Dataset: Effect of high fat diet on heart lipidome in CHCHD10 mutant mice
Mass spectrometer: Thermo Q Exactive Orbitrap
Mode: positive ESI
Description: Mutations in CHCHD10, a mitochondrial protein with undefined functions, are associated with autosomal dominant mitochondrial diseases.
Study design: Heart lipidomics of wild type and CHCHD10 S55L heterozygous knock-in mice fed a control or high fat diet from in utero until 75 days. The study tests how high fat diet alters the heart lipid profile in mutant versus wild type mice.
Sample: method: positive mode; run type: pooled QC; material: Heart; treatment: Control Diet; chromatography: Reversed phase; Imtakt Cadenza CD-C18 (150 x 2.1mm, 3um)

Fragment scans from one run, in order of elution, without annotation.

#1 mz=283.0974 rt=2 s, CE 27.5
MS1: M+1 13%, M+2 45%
M/Z, Rel. Int.
173.012, 26
191.024, 488
283.097, 999

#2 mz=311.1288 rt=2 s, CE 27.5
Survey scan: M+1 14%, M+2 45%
M/Z, Rel. Int.
191.024, 68
201.043, 16
219.055, 240
242.071, 8
311.128, 999

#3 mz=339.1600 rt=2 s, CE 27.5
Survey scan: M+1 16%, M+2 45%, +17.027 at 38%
M/Z, Rel. Int.
69.070, 51
124.918, 65
198.948, 58
219.055, 95
339.159, 999

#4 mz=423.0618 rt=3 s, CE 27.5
M/Z, Rel. Int.
50.798, 683
53.812, 648
62.805, 814
87.283, 868
93.124, 697
94.025, 792
116.508, 899
168.254, 750
170.663, 898
307.622, 999

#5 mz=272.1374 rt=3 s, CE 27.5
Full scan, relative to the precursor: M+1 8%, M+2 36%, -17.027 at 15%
M/Z, Rel. Int.
158.022, 40
176.009, 99
176.032, 60
186.053, 73
192.910, 52
195.138, 33
210.921, 43
212.069, 999
228.087, 228
229.095, 504
238.917, 45
248.900, 34
266.911, 50
272.137, 100

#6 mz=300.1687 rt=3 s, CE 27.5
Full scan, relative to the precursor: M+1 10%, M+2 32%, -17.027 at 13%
M/Z, Rel. Int.
72.081, 57
176.009, 59
176.032, 37
212.069, 999
228.087, 126
229.095, 367
240.100, 87
256.119, 77
257.126, 59
271.129, 71

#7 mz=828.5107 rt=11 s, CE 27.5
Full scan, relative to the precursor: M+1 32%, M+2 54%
M/Z, Rel. Int.
108.896, 413
128.928, 431
214.922, 499
498.670, 766
511.120, 549
554.658, 999
582.239, 505
766.450, 551

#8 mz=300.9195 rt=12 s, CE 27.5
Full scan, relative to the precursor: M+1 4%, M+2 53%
M/Z, Rel. Int.
111.044, 32
129.054, 94
147.065, 84
212.069, 293
213.072, 61
226.893, 122
228.088, 44
229.096, 59
236.877, 219
240.101, 64
240.231, 41
254.888, 999
277.904, 76

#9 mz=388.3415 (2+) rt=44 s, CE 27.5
M/Z, Rel. Int.
57.070, 100
71.086, 134
101.060, 93
111.044, 178
129.054, 872
147.065, 999
241.179, 48

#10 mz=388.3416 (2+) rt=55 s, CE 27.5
M/Z, Rel. Int.
57.070, 101
71.086, 156
101.060, 79
111.044, 195
129.054, 799
147.065, 999
241.180, 48
259.189, 44

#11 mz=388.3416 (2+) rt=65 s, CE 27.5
M/Z, Rel. Int.
57.070, 79
71.086, 151
101.059, 89
111.044, 153
129.054, 807
147.065, 999
241.178, 42
259.189, 34

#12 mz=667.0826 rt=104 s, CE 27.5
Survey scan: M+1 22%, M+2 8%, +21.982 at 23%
M/Z, Rel. Int.
136.062, 999
348.069, 501

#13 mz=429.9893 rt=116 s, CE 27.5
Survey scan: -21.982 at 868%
M/Z, Rel. Int.
114.893, 201
136.062, 361
167.031, 309
169.985, 172
180.904, 685
185.960, 277
192.014, 126
201.933, 999
203.931, 402
207.014, 517
207.988, 167
222.988, 564
245.954, 189
254.943, 183
261.927, 211
267.110, 405
305.000, 235
429.989, 489

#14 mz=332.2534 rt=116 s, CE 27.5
M/Z, Rel. Int.
104.107, 999
159.027, 51
185.959, 328
201.933, 55

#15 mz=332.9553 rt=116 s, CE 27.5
M/Z, Rel. Int.
104.107, 999
105.110, 86
159.027, 30
169.985, 42
170.032, 34
185.959, 767
201.933, 189

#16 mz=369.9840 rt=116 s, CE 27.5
M/Z, Rel. Int.
119.010, 336
120.966, 399
136.062, 91
158.043, 851
185.959, 75
201.933, 744
207.014, 999
222.988, 383
234.997, 155
241.154, 34
250.093, 190
272.075, 46

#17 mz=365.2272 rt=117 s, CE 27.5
M/Z, Rel. Int.
162.112, 158
201.933, 999
204.123, 145

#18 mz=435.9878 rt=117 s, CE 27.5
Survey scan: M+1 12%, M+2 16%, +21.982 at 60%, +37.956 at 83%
M/Z, Rel. Int.
185.959, 999

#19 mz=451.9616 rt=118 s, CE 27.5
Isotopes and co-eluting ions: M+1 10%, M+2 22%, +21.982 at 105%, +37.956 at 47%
M/Z, Rel. Int.
201.933, 999

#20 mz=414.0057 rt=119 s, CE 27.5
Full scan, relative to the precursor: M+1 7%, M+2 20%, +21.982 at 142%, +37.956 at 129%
M/Z, Rel. Int.
163.977, 999

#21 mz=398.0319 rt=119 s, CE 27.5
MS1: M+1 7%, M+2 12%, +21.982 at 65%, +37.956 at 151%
M/Z, Rel. Int.
148.004, 999

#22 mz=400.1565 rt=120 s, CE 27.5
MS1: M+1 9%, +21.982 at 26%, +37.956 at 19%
M/Z, Rel. Int.
90.055, 60
132.077, 999
148.004, 152
149.999, 69

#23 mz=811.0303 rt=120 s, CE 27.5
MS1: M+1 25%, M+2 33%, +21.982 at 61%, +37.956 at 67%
M/Z, Rel. Int.
132.076, 32
185.959, 709
201.933, 125
310.974, 999
348.930, 39
364.904, 34
435.988, 500

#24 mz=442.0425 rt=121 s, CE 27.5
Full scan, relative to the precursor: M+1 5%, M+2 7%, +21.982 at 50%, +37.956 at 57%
M/Z, Rel. Int.
132.077, 307
152.022, 32
154.058, 56
169.985, 372
170.032, 666
185.959, 999
316.982, 96

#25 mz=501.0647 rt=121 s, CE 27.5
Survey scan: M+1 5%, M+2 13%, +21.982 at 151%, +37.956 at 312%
M/Z, Rel. Int.
126.022, 999
201.933, 72
251.036, 440

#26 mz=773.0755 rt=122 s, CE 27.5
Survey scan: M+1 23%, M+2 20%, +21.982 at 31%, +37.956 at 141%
M/Z, Rel. Int.
132.077, 42
147.076, 49
148.003, 321
148.060, 58
170.033, 42
201.933, 112
251.036, 157
273.018, 999
273.073, 47
398.032, 941
523.046, 48

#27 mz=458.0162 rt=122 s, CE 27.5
M/Z, Rel. Int.
132.077, 103
169.986, 31
170.032, 212
185.959, 903
201.933, 999
229.154, 544
230.158, 112
332.956, 152

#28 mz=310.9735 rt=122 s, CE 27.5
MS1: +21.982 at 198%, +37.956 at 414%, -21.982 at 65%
M/Z, Rel. Int.
185.960, 999
213.123, 53

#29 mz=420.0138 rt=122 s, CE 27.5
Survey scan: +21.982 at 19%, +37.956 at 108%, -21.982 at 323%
M/Z, Rel. Int.
132.077, 35
148.004, 40
152.022, 41
169.986, 999
170.032, 478

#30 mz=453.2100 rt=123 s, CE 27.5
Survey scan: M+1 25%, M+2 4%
M/Z, Rel. Int.
132.076, 12
185.959, 187
201.933, 380
202.936, 71
203.931, 273
307.043, 21
322.111, 28
453.209, 999

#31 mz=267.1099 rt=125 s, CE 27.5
M/Z, Rel. Int.
122.071, 39
136.062, 999
267.110, 311

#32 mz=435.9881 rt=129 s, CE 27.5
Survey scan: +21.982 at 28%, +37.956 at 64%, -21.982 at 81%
M/Z, Rel. Int.
162.022, 30
185.959, 999

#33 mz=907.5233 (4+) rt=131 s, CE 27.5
M/Z, Rel. Int.
56.091, 695
63.183, 627
79.277, 731
90.309, 752
110.423, 823
120.542, 763
151.006, 870
234.095, 999
338.216, 819
382.044, 902
603.892, 957
618.166, 919

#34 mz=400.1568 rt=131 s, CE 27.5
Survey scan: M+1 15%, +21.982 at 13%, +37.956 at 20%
M/Z, Rel. Int.
90.055, 66
132.077, 999
251.096, 39

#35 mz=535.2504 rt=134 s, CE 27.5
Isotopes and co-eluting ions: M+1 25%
M/Z, Rel. Int.
74.067, 22
77.916, 20
101.034, 22
119.918, 23
132.077, 25
154.058, 37
165.103, 24
184.073, 30
201.934, 29
388.014, 31
464.270, 56
535.251, 999

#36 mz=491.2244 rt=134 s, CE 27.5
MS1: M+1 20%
M/Z, Rel. Int.
86.096, 135
134.929, 30
138.072, 28
196.879, 56
201.933, 232
203.931, 127
212.851, 54
410.806, 32
491.225, 999

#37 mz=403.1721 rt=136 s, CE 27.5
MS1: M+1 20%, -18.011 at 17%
M/Z, Rel. Int.
127.111, 452
132.076, 293
185.080, 131
271.093, 128
302.300, 68
305.133, 223
343.862, 83
386.140, 73
403.173, 999

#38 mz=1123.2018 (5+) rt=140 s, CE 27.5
M/Z, Rel. Int.
71.219, 437
86.640, 422
96.946, 619
132.076, 534
135.743, 504
184.678, 455
195.922, 518
257.439, 483
294.629, 617
294.913, 521
354.330, 485
712.359, 558
848.479, 560
851.225, 538
1387.829, 596
1899.368, 717
2016.504, 639
5209.722, 999

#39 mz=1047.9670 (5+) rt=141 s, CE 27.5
M/Z, Rel. Int.
55.476, 630
61.279, 565
61.377, 583
73.214, 597
79.916, 599
82.023, 659
86.427, 577
137.494, 654
176.383, 674
371.439, 732
570.681, 796
703.379, 815
1107.501, 856
1263.958, 814
1278.754, 817
2829.326, 889
3169.492, 942
4794.449, 999

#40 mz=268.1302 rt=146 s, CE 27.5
M/Z, Rel. Int.
136.062, 999

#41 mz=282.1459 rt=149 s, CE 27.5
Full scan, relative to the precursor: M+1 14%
M/Z, Rel. Int.
150.077, 999
194.045, 56
222.040, 134
240.049, 315

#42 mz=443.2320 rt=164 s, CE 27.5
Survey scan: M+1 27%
M/Z, Rel. Int.
399.167, 5
443.232, 999

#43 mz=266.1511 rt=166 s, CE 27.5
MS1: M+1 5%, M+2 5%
M/Z, Rel. Int.
122.071, 974
123.075, 305
134.032, 975
149.060, 999
178.050, 198
219.959, 260
221.118, 212
231.098, 192
249.112, 644

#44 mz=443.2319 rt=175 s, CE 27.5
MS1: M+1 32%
M/Z, Rel. Int.
59.049, 13
443.232, 999

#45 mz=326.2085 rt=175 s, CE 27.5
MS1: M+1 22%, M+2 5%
M/Z, Rel. Int.
59.079, 56
98.984, 999
154.812, 63
174.992, 265
185.960, 70
201.933, 264
207.015, 72

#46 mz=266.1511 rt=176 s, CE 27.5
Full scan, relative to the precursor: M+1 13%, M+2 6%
M/Z, Rel. Int.
122.071, 72
126.946, 57
134.032, 311
136.062, 68
180.102, 59
219.958, 124
224.055, 221
242.974, 105
266.150, 999

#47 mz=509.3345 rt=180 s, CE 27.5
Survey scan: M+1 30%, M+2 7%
M/Z, Rel. Int.
266.151, 999
282.145, 212

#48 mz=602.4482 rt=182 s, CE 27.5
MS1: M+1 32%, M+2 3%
M/Z, Rel. Int.
90.055, 41
132.077, 999
184.074, 32

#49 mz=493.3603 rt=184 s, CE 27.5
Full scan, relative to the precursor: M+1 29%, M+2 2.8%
M/Z, Rel. Int.
250.177, 999
266.146, 31
266.172, 524

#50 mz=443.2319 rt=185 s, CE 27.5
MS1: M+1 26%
M/Z, Rel. Int.
69.951, 7
77.058, 9
131.171, 9
175.118, 12
187.957, 10
212.945, 9
443.232, 999

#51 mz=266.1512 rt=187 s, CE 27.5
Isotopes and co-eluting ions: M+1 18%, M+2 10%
M/Z, Rel. Int.
60.086, 143
68.057, 159
102.128, 216
134.032, 792
136.061, 698
149.060, 885
150.063, 947
158.975, 170
219.958, 269
220.142, 996
224.054, 290
224.093, 210
242.975, 353
248.054, 191
248.135, 999

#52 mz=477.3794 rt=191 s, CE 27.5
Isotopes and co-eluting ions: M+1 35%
M/Z, Rel. Int.
102.128, 999

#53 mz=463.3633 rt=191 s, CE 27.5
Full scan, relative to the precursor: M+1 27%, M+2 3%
M/Z, Rel. Int.
88.112, 999

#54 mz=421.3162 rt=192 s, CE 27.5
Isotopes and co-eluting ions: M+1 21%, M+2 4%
M/Z, Rel. Int.
376.259, 999
394.269, 32

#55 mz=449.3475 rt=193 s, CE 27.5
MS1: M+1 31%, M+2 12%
M/Z, Rel. Int.
74.096, 999
376.258, 51

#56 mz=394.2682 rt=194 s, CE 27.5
M/Z, Rel. Int.
376.259, 35
377.262, 999

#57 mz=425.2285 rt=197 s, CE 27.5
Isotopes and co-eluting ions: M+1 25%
M/Z, Rel. Int.
105.053, 744
210.185, 999
326.936, 792

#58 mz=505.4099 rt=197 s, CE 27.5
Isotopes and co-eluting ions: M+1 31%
M/Z, Rel. Int.
130.159, 999

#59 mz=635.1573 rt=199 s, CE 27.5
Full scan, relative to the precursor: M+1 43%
M/Z, Rel. Int.
52.090, 56
58.666, 59
64.326, 77
64.791, 62
65.603, 56
74.249, 69
92.310, 73
100.141, 64
132.652, 68
197.484, 67
197.506, 72
326.699, 77
334.452, 84
635.161, 999

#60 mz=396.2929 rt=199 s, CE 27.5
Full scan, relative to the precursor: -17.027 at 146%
M/Z, Rel. Int.
378.264, 90
379.267, 999
